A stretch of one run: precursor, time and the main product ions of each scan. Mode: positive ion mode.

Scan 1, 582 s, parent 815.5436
144.0744 [18]
175.1301 [21]
176.1324 [16]
233.1679 [20]
244.1619 [17]
409.2574 [17]
474.2953 [17]
641.9138 [17]
795.5210 [15]
815.5482 [100]

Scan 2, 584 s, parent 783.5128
117.0883 [33]
124.0755 [28]
146.0896 [31]
173.1008 [33]
175.1055 [30]
190.1176 [29]
467.2943 [40]
496.3237 [33]
545.8535 [32]
783.5054 [100]

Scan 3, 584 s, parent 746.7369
115.0754 [29]
175.1130 [30]
409.2597 [45]
416.2605 [41]
438.2709 [43]
496.3162 [47]
554.3555 [52]
641.4097 [29]
743.2173 [57]
746.7358 [100]

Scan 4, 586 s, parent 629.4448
255.1310 [19]
313.1699 [17]
331.1951 [19]
389.2289 [24]
438.2535 [17]
438.7523 [18]
467.2718 [23]
487.2845 [18]
496.2897 [19]
629.4453 [100]

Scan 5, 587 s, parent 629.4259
168.0849 [19]
175.1218 [21]
186.1025 [18]
380.2051 [21]
389.2094 [17]
467.2563 [24]
554.3041 [21]
584.3394 [19]
612.8457 [21]
629.4313 [100]

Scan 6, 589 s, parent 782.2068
117.0807 [51]
124.0668 [69]
146.0791 [100]
244.1380 [40]
505.2891 [50]
525.2947 [45]
612.3553 [47]
641.8643 [41]
737.4089 [55]
779.6907 [46]

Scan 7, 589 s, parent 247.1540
124.0806 [100]
125.0809 [16]
148.0810 [37]
149.0856 [16]
165.1107 [11]
189.1059 [18]
190.0571 [12]
190.0900 [13]
231.1501 [11]
245.1294 [13]

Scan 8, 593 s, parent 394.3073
106.0547 [1]
134.0831 [22]
135.0869 [3]
251.1415 [1]
322.2217 [3]
323.2272 [4]
324.2342 [1]
349.1941 [1]
379.2818 [1]
394.3069 [100]

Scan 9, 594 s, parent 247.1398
106.0729 [11]
107.0478 [20]
107.0723 [12]
124.0731 [100]
140.0453 [11]
148.0692 [39]
161.0596 [11]
162.0450 [11]
165.0963 [11]
184.9589 [11]

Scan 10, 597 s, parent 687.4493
102.0591 [15]
197.0929 [13]
240.7652 [14]
358.2002 [13]
408.7091 [14]
512.6000 [13]
600.3793 [14]
684.3450 [16]
685.3533 [16]
687.4503 [100]

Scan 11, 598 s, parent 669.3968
190.1055 [28]
331.1791 [22]
409.2365 [23]
489.2595 [26]
525.3044 [24]
545.3094 [20]
563.3273 [19]
627.3611 [20]
667.3398 [47]
669.4015 [100]

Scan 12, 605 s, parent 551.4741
95.0795 [34]
137.1490 [18]
142.1525 [22]
221.1021 [19]
225.2268 [18]
274.1541 [24]
284.2915 [18]
298.3334 [19]
549.3442 [18]
551.4675 [100]

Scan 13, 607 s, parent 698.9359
124.0709 [34]
168.0959 [24]
186.1086 [24]
195.7860 [35]
255.1544 [27]
373.2101 [23]
460.2596 [31]
612.3716 [34]
670.4169 [31]
698.9386 [100]

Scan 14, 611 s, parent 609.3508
117.0776 [15]
136.0462 [15]
273.1223 [15]
353.2450 [16]
372.9742 [15]
395.9760 [15]
400.2212 [16]
409.2174 [31]
603.3490 [15]
609.3513 [100]

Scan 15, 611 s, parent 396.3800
134.0845 [23]
135.0880 [32]
172.1523 [26]
200.1788 [24]
296.2636 [15]
312.2970 [14]
379.2765 [52]
394.3043 [56]
394.3654 [15]
396.3786 [100]

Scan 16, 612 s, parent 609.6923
82.9368 [12]
197.0582 [15]
274.9982 [14]
286.1118 [12]
299.1725 [12]
335.2379 [17]
340.6902 [12]
583.8683 [16]
593.5240 [15]
609.6968 [100]

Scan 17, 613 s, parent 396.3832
144.1263 [20]
155.0805 [13]
231.0954 [16]
284.2624 [13]
296.2707 [13]
349.2074 [18]
379.2786 [23]
394.1753 [17]
394.3146 [42]
396.3838 [100]

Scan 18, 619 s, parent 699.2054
175.1270 [66]
322.6904 [66]
388.2293 [55]
417.2513 [51]
429.2649 [82]
439.2791 [56]
496.3187 [59]
583.3905 [66]
671.6588 [55]
699.2027 [100]

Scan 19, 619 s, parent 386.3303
107.0809 [10]
109.0981 [10]
137.0941 [13]
190.8928 [10]
262.1367 [10]
270.1794 [10]
275.0436 [10]
354.9904 [9]
384.3068 [12]
386.3295 [100]

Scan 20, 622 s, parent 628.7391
115.0918 [10]
157.1038 [10]
197.1143 [10]
282.1743 [9]
342.2045 [9]
351.2068 [10]
438.2801 [16]
445.2744 [9]
612.3837 [10]
628.7399 [100]

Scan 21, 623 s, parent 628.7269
79.0633 [13]
124.0726 [14]
147.0007 [14]
342.2134 [17]
348.2040 [15]
435.2559 [14]
525.8156 [22]
583.9971 [15]
626.8671 [15]
628.7259 [100]

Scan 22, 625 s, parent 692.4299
342.2025 [18]
389.2443 [23]
409.7492 [25]
429.2553 [20]
453.2200 [19]
504.3008 [18]
540.3380 [17]
621.3849 [23]
689.4220 [28]
692.4315 [100]

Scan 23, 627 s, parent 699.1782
122.0553 [17]
146.0842 [25]
467.7811 [25]
533.3077 [17]
551.6722 [18]
584.3574 [22]
612.8879 [20]
670.9127 [30]
695.3872 [19]
699.1849 [100]

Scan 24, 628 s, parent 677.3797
166.1107 [21]
232.1024 [20]
247.8011 [22]
319.0189 [22]
409.7181 [20]
467.2429 [33]
487.7729 [20]
583.3282 [31]
629.6815 [22]
677.3823 [100]

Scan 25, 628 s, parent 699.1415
483.9322 [31]
496.7863 [26]
516.2786 [24]
525.3141 [21]
525.7828 [21]
533.2710 [22]
554.3098 [25]
612.3371 [23]
670.3742 [28]
699.1506 [100]

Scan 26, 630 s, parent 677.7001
81.0607 [25]
117.0748 [33]
380.1893 [32]
447.2297 [23]
478.2476 [24]
551.2950 [24]
583.3086 [27]
621.3146 [27]
675.3571 [22]
677.7054 [100]

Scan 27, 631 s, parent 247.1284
93.0578 [11]
105.0064 [10]
107.0429 [11]
124.0668 [100]
125.0717 [11]
148.0625 [18]
159.0384 [9]
165.0861 [10]
166.0913 [11]
245.1077 [11]

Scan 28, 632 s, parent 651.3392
438.2228 [18]
554.2714 [19]
583.2988 [22]
647.6693 [16]
648.0024 [48]
648.3371 [47]
648.6726 [100]
649.0032 [41]
649.3404 [28]
651.3395 [44]

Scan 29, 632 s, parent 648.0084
175.1041 [16]
186.0999 [24]
313.1448 [20]
351.1740 [18]
429.2133 [18]
467.2464 [21]
473.9040 [23]
487.2401 [17]
554.7741 [18]
648.0005 [100]

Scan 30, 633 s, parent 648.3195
389.1775 [15]
409.6860 [20]
437.7068 [14]
447.2083 [23]
454.8870 [12]
467.2282 [23]
467.7184 [13]
496.2368 [13]
525.7583 [12]
648.3201 [100]

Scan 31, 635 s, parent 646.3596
117.0772 [81]
313.1480 [77]
380.1890 [75]
409.2085 [97]
415.8857 [73]
438.2243 [100]
458.7499 [73]
467.2552 [93]
496.2599 [75]
583.3128 [84]

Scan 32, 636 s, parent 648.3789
228.7980 [6]
380.2123 [9]
409.2233 [8]
447.2585 [7]
467.7615 [9]
583.3392 [11]
603.3547 [7]
641.3734 [8]
645.3602 [7]
648.3788 [100]

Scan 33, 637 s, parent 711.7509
255.1307 [13]
331.1882 [12]
389.1964 [10]
505.3033 [9]
518.9608 [9]
525.8076 [9]
644.8356 [9]
709.9107 [19]
710.1741 [12]
711.7507 [100]

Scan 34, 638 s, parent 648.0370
302.1693 [6]
313.1631 [7]
351.1893 [6]
380.2031 [6]
389.2050 [5]
447.2440 [8]
467.2552 [7]
496.2771 [7]
554.3126 [6]
648.0355 [100]

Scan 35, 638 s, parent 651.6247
175.0963 [13]
186.1069 [15]
447.2494 [12]
648.0378 [60]
648.3666 [93]
648.7028 [100]
649.0332 [68]
649.3685 [20]
649.6345 [12]
651.6241 [26]

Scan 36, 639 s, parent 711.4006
124.0721 [18]
331.8411 [15]
373.1911 [14]
479.0018 [14]
505.2821 [17]
583.8290 [14]
621.3488 [12]
651.6170 [12]
708.9996 [12]
711.3970 [100]

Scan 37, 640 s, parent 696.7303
233.1451 [13]
373.1996 [14]
419.2129 [12]
525.2854 [12]
525.9781 [13]
532.7882 [12]
554.3165 [13]
648.0439 [15]
648.3662 [14]
696.7322 [100]

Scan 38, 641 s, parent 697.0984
124.0735 [15]
157.1147 [16]
175.1242 [16]
184.8800 [13]
377.2221 [17]
467.7864 [13]
473.9620 [17]
532.3182 [15]
681.4194 [13]
697.0997 [100]

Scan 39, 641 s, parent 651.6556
438.7600 [14]
554.3295 [25]
648.0637 [49]
648.4009 [90]
648.7358 [100]
648.8936 [14]
649.0738 [49]
649.4139 [24]
649.4882 [16]
651.6593 [28]

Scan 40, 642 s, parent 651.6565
190.9114 [21]
315.1757 [26]
409.2455 [28]
438.2686 [22]
525.3419 [28]
648.0719 [44]
648.4102 [47]
648.7408 [100]
649.4116 [38]
651.6606 [92]

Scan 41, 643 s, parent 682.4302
146.0887 [16]
255.1565 [18]
409.7613 [17]
525.3239 [23]
554.8444 [16]
583.3609 [17]
583.8717 [19]
612.8921 [17]
679.4254 [16]
682.4263 [100]

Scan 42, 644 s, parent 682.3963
186.1051 [22]
438.2403 [19]
447.2487 [20]
484.2746 [19]
525.8058 [28]
554.8170 [28]
583.8434 [20]
680.5858 [20]
680.8014 [30]
682.3976 [100]

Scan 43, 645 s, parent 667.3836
146.0844 [11]
255.0389 [12]
283.1949 [12]
351.1908 [11]
437.2527 [12]
514.0239 [12]
529.0314 [12]
622.3688 [15]
637.3619 [12]
667.3876 [100]

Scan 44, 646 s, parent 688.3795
140.0574 [59]
273.1492 [43]
389.2021 [39]
438.7368 [59]
447.2303 [72]
454.9082 [44]
576.3104 [60]
611.3135 [42]
686.1131 [47]
688.3746 [100]

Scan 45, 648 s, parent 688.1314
389.2010 [100]
438.2395 [51]
454.9142 [52]
467.2511 [78]
496.2628 [54]
583.3221 [49]
598.3190 [52]
611.3000 [60]
671.3936 [48]
686.1225 [50]

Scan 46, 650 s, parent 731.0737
322.1717 [23]
371.1968 [24]
417.2354 [15]
490.7529 [15]
549.2980 [16]
621.3315 [17]
667.7111 [16]
668.5492 [13]
715.3942 [16]
731.0811 [100]

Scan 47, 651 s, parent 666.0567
117.0804 [58]
313.1555 [100]
371.2039 [56]
380.7003 [64]
409.2244 [69]
409.7242 [60]
438.7251 [62]
496.2635 [71]
663.6147 [68]
663.8591 [77]

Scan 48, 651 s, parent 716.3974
186.1033 [17]
409.2184 [17]
454.9114 [15]
473.9217 [14]
482.2522 [12]
586.6409 [12]
667.3663 [27]
699.3813 [13]
713.8807 [14]
716.4066 [100]

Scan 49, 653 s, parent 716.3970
117.0748 [11]
146.0754 [11]
194.9796 [15]
429.2230 [13]
483.1225 [10]
583.3130 [11]
667.7049 [14]
679.3652 [12]
714.1433 [12]
716.3973 [100]

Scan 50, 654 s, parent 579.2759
125.9696 [13]
140.0454 [14]
155.0916 [12]
327.1836 [12]
373.1981 [14]
383.1207 [13]
453.1467 [13]
533.2018 [12]
577.0396 [12]
579.2753 [100]

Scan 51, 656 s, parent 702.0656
194.9870 [20]
408.7194 [21]
467.2653 [25]
490.5628 [20]
503.2532 [22]
603.3280 [23]
699.6189 [25]
699.8733 [34]
700.2161 [36]
702.0630 [100]

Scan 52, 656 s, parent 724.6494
99.0717 [22]
396.8828 [21]
438.7446 [20]
473.9146 [20]
496.2734 [32]
538.6182 [21]
641.8514 [29]
701.7216 [28]
722.3856 [21]
724.6556 [100]

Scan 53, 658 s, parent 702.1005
150.0799 [20]
175.1233 [25]
236.1352 [20]
244.1565 [21]
449.7415 [19]
699.1639 [25]
699.2002 [45]
699.4185 [27]
699.9138 [25]
702.0978 [100]

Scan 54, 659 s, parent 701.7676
175.1172 [13]
242.2449 [10]
337.1825 [10]
459.2830 [10]
670.9108 [12]
685.9172 [11]
699.1627 [23]
699.4474 [14]
699.9296 [12]
701.7681 [100]

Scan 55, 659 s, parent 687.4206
409.2433 [17]
409.7386 [14]
447.2765 [11]
489.2979 [18]
496.8099 [25]
525.3077 [12]
563.3383 [13]
612.3819 [13]
685.3958 [100]
687.4254 [83]

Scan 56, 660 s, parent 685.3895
117.0789 [9]
186.1371 [7]
389.2234 [7]
409.2372 [12]
410.2404 [11]
467.2764 [9]
483.9543 [11]
496.8035 [8]
554.3342 [8]
685.3881 [100]

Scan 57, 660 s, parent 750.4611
131.0795 [17]
267.1658 [15]
448.5026 [16]
533.9514 [15]
699.9424 [17]
701.7696 [17]
714.1769 [15]
746.7166 [21]
746.9449 [19]
750.4563 [100]

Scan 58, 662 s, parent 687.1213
157.1194 [5]
186.1211 [5]
380.2325 [6]
409.7668 [8]
487.3228 [5]
496.3177 [6]
505.3265 [6]
525.3402 [7]
685.4254 [34]
687.1258 [100]

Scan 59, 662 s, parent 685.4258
215.1408 [19]
313.1964 [22]
342.2243 [21]
389.2460 [22]
402.2564 [18]
438.2799 [28]
447.2866 [18]
525.8399 [16]
641.4233 [23]
685.4254 [100]

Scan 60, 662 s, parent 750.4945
389.2476 [15]
409.2547 [18]
438.2759 [16]
452.7827 [13]
492.6584 [14]
509.3167 [13]
554.8586 [16]
612.4158 [16]
641.4295 [15]
750.4924 [100]

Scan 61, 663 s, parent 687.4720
99.0829 [6]
345.2426 [6]
389.2480 [5]
409.2685 [6]
438.2917 [6]
460.8224 [5]
467.3159 [7]
496.3276 [7]
685.4445 [5]
687.4702 [100]

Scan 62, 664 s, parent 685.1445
117.0916 [70]
302.2026 [69]
380.2527 [74]
389.2448 [73]
409.7673 [100]
438.2918 [77]
439.2881 [69]
583.3865 [96]
661.9600 [68]
679.4619 [77]

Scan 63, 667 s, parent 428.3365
158.9449 [19]
202.1072 [7]
212.9972 [8]
213.0523 [7]
236.9758 [8]
238.0757 [8]
285.2232 [7]
342.3039 [7]
398.2947 [8]
428.3389 [100]

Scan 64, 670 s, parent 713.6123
190.0841 [18]
244.1192 [26]
415.6918 [18]
468.2168 [18]
496.2387 [24]
547.7723 [25]
555.2812 [18]
711.0906 [22]
711.3026 [34]
713.6089 [100]

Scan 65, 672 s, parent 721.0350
101.0807 [8]
371.1756 [8]
409.1988 [10]
438.8071 [8]
467.2273 [7]
474.9052 [8]
505.2554 [11]
611.7853 [9]
612.3027 [8]
721.0368 [100]

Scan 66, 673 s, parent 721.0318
194.9741 [11]
339.1693 [8]
380.1805 [9]
389.1770 [12]
409.1937 [10]
447.2229 [11]
493.2340 [11]
718.3453 [10]
718.7690 [10]
721.0295 [100]

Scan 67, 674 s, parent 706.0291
377.1797 [18]
380.1779 [16]
381.1836 [13]
409.1945 [13]
438.2113 [13]
702.6020 [14]
703.0677 [15]
703.3452 [14]
703.8447 [26]
706.0260 [100]

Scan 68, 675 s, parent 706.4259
117.0812 [16]
380.2176 [13]
404.7364 [13]
409.2362 [14]
438.7822 [12]
563.3285 [13]
584.3466 [12]
703.4225 [13]
704.1655 [29]
706.4269 [100]

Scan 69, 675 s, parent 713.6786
133.0743 [50]
140.0622 [34]
409.7346 [60]
496.2837 [32]
550.6945 [36]
710.0033 [49]
710.5721 [34]
711.3748 [90]
711.6810 [46]
713.6764 [100]

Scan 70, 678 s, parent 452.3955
90.9603 [9]
200.1645 [15]
201.1701 [12]
234.9776 [9]
271.1148 [9]
315.1250 [12]
315.1803 [9]
368.3230 [9]
450.1144 [22]
452.3965 [100]

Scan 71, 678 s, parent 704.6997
244.1233 [36]
313.1414 [33]
380.1783 [49]
409.1889 [39]
409.6965 [43]
447.2078 [38]
701.3386 [47]
702.3425 [49]
702.5822 [54]
702.8404 [100]

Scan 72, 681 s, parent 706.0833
137.0970 [6]
255.1310 [6]
409.2276 [6]
438.7502 [6]
467.2584 [9]
505.2882 [6]
554.3239 [7]
703.4045 [6]
703.6516 [7]
706.0829 [100]

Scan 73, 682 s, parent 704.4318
273.1545 [77]
380.2110 [76]
389.2180 [69]
409.2280 [90]
467.2634 [92]
701.1990 [90]
701.4028 [100]
701.6144 [86]
702.4150 [74]
702.9138 [96]

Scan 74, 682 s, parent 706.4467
157.0947 [4]
186.1173 [5]
409.2455 [7]
447.2731 [6]
467.2838 [6]
583.3575 [5]
703.1732 [4]
703.2161 [6]
703.9317 [6]
706.4458 [100]

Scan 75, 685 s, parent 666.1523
190.1112 [15]
291.1902 [17]
380.2112 [17]
467.2760 [20]
496.2759 [17]
496.7839 [17]
583.3607 [17]
652.6493 [16]
663.3896 [24]
666.1531 [100]

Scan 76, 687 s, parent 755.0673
118.0762 [14]
342.1735 [16]
381.8371 [16]
415.8788 [15]
416.1910 [14]
597.6442 [15]
706.6945 [27]
713.6369 [15]
751.2946 [15]
755.0602 [100]

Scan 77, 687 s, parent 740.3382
372.1617 [12]
389.1624 [22]
409.1744 [13]
432.1861 [11]
447.1817 [12]
466.7088 [13]
722.2928 [11]
731.3339 [11]
738.8212 [18]
740.3385 [100]

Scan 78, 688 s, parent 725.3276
133.0642 [14]
186.0668 [14]
396.8367 [24]
403.8483 [15]
409.1703 [15]
500.2167 [15]
583.2537 [16]
621.2695 [14]
705.9882 [15]
725.3280 [100]

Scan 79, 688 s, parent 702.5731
215.0941 [33]
379.1536 [28]
389.1593 [44]
438.6898 [29]
467.2053 [29]
505.2179 [28]
525.7271 [66]
700.3300 [33]
700.8196 [29]
702.5718 [100]

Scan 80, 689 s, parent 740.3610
225.1388 [9]
273.1403 [13]
505.2372 [11]
547.7591 [10]
554.7505 [9]
679.3449 [9]
700.3153 [11]
738.3645 [12]
738.8483 [16]
740.3576 [100]

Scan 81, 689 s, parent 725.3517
144.0563 [14]
217.1404 [9]
371.1580 [9]
397.1857 [10]
438.1873 [11]
459.7073 [9]
505.2383 [20]
525.7708 [10]
685.3138 [12]
725.3492 [100]

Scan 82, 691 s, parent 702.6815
197.7752 [28]
429.2566 [30]
525.3179 [53]
525.8121 [30]
554.3344 [28]
612.3705 [31]
641.3903 [31]
677.2327 [29]
699.9570 [42]
702.6811 [100]

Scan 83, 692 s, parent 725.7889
117.0844 [9]
186.1122 [9]
313.1801 [8]
380.2191 [10]
409.7387 [7]
437.7578 [8]
496.3001 [11]
554.3320 [9]
679.4224 [9]
725.7911 [100]

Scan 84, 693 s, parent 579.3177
137.1235 [10]
176.0366 [10]
202.0804 [11]
255.0439 [11]
327.2124 [34]
373.2065 [10]
413.2354 [12]
470.0671 [11]
577.1157 [11]
579.3165 [100]

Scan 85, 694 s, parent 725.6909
273.1380 [4]
380.1796 [4]
389.1825 [5]
409.1943 [5]
447.2021 [5]
467.2230 [5]
525.2562 [5]
679.3420 [4]
680.3369 [6]
725.6921 [100]

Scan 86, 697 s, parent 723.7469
146.0735 [99]
158.9431 [76]
244.1394 [68]
380.1924 [75]
380.6915 [74]
409.2156 [100]
438.2242 [78]
447.2398 [74]
496.2663 [91]
563.2892 [87]

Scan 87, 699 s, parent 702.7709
90.9848 [20]
409.2959 [42]
438.3203 [53]
467.3363 [20]
496.8648 [27]
505.3761 [20]
518.3608 [19]
612.4699 [19]
684.9980 [19]
702.7756 [100]

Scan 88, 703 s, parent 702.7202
158.9637 [39]
435.2826 [31]
445.2918 [32]
447.2867 [31]
496.3261 [31]
496.8335 [40]
525.3467 [41]
540.3494 [37]
554.3738 [29]
702.7266 [100]

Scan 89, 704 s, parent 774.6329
447.3541 [17]
454.6965 [16]
482.3764 [16]
550.0671 [15]
596.4675 [16]
612.4822 [16]
640.2365 [17]
725.5838 [22]
772.8461 [17]
774.6268 [100]

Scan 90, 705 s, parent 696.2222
380.2513 [24]
457.0527 [18]
484.3289 [18]
490.3103 [18]
554.8762 [22]
555.9990 [18]
641.9533 [21]
692.4488 [18]
692.4687 [17]
696.2243 [100]

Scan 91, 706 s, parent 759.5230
177.0070 [22]
409.2599 [21]
438.2917 [22]
467.3069 [28]
505.3575 [20]
658.9254 [21]
669.9835 [25]
680.4749 [22]
739.2751 [20]
759.5258 [100]

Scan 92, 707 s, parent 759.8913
409.2914 [13]
448.3106 [9]
496.3559 [20]
561.6771 [11]
680.5027 [10]
692.9193 [9]
728.7889 [10]
729.0325 [14]
744.6357 [9]
759.8942 [100]

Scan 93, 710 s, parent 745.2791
190.8346 [10]
302.2504 [7]
438.8488 [7]
467.3755 [8]
490.3859 [7]
525.4215 [12]
583.4738 [7]
621.5076 [7]
743.5918 [15]
745.2792 [100]

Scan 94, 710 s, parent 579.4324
107.0992 [11]
179.0217 [9]
320.9924 [10]
327.2679 [19]
328.2826 [10]
340.7200 [11]
373.2855 [12]
496.8834 [10]
577.4980 [15]
579.4317 [100]

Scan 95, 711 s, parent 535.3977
163.0236 [12]
207.0502 [12]
285.1453 [14]
343.2552 [13]
353.1803 [13]
399.3022 [12]
455.2129 [12]
533.3937 [13]
533.4579 [14]
535.3983 [100]

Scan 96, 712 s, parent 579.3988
97.1123 [9]
182.9161 [8]
199.0842 [8]
313.2429 [9]
373.2607 [23]
381.1887 [8]
469.2788 [8]
513.2831 [10]
562.4606 [8]
579.3958 [100]

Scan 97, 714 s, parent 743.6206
117.1091 [89]
175.1579 [81]
371.2882 [82]
400.8207 [74]
438.3456 [80]
467.3794 [78]
487.3880 [88]
496.8977 [100]
739.6042 [77]
740.6069 [78]

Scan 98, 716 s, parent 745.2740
117.1070 [3]
186.1490 [6]
371.2881 [3]
380.2907 [6]
389.2997 [4]
409.3221 [5]
438.3434 [7]
447.3595 [6]
742.2031 [3]
745.2728 [100]

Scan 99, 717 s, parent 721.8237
81.0841 [16]
117.1067 [16]
215.1779 [21]
371.2819 [18]
496.3878 [17]
671.0334 [20]
718.0789 [20]
718.5784 [18]
718.8096 [21]
721.8287 [100]

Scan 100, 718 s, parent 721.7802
186.1370 [30]
380.2646 [28]
380.7783 [30]
389.2741 [25]
525.3892 [32]
612.4457 [36]
670.5118 [26]
718.2674 [28]
718.5358 [26]
721.7811 [100]

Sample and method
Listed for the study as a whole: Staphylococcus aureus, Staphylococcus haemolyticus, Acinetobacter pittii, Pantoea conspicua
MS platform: maXis
Sample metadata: method: C18 reversed phase, positive mode, maXis Impact; extract: 50% methanol; material: bacterial isolate extract
Title: Metabolome vs Metagenome Project
Repository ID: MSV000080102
